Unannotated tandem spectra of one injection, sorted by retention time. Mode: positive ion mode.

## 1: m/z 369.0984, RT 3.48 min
[90.977,19]
[210.009,9]
[226.003,8]
[228.018,6]
[253.998,100]
[272.009,10]
[328.072,9]
[346.082,5]

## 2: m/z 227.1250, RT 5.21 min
[86.097,4]
[90.977,76]
[158.964,9]
[209.154,35]
[227.125,100]

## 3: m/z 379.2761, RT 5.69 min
[161.107,82]
[203.143,5]
[219.174,100]

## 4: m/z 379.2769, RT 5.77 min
[161.107,89]
[203.143,6]
[219.174,100]
[379.278,8]

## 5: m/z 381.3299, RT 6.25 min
[112.062,1]
[129.048,13]
[131.027,2]
[145.043,16]
[147.022,1]
[181.908,1]
[307.308,3]
[307.349,4]
[307.377,2]
[347.287,2]
[363.319,7]
[365.298,3]
[381.329,100]

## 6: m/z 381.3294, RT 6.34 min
[90.977,1]
[94.871,1]
[112.060,1]
[113.017,1]
[129.048,10]
[131.027,3]
[145.043,15]
[147.022,1]
[347.287,1]
[363.318,7]
[365.299,4]
[372.286,1]
[381.329,100]

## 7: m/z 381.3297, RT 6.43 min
[113.017,1]
[129.048,11]
[131.027,2]
[145.043,14]
[147.022,1]
[307.737,1]
[347.288,2]
[363.319,6]
[365.298,3]
[381.329,100]

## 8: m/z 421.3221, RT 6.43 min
[85.102,51]
[86.105,23]
[149.023,100]
[150.027,81]
[151.028,35]

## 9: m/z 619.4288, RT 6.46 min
[161.107,100]
[177.127,5]
[459.326,36]
[619.427,12]

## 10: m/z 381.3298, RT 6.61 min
[76.950,1]
[113.017,1]
[129.048,12]
[131.027,2]
[145.043,14]
[147.022,1]
[307.344,1]
[307.372,1]
[347.288,2]
[363.319,6]
[365.300,4]
[381.329,100]

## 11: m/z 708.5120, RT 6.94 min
[307.267,5]
[307.297,10]
[307.327,7]
[327.076,7]
[383.139,17]
[439.204,39]
[495.266,100]
[551.328,55]
[607.390,50]
[663.453,48]

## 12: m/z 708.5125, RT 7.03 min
[307.306,5]
[327.077,10]
[383.140,25]
[439.203,48]
[495.265,100]
[551.328,55]
[607.390,56]
[663.454,42]

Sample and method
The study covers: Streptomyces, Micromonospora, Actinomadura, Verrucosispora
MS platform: Q Exactive
Study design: Marine actinomycete strains isolated from sediments were cultured under identical conditions and their ethyl acetate crude extracts profiled by untargeted LC-MS/MS. The study compares metabolite profiles across strains and genera to assess the influence of taxonomy.
Material: bacterial culture crude extract
Strain: PTE-055
Method: Q Exactive, C18, positive mode
Medium: medium A1
Time: 7 days
Extract: ethyl acetate
Title: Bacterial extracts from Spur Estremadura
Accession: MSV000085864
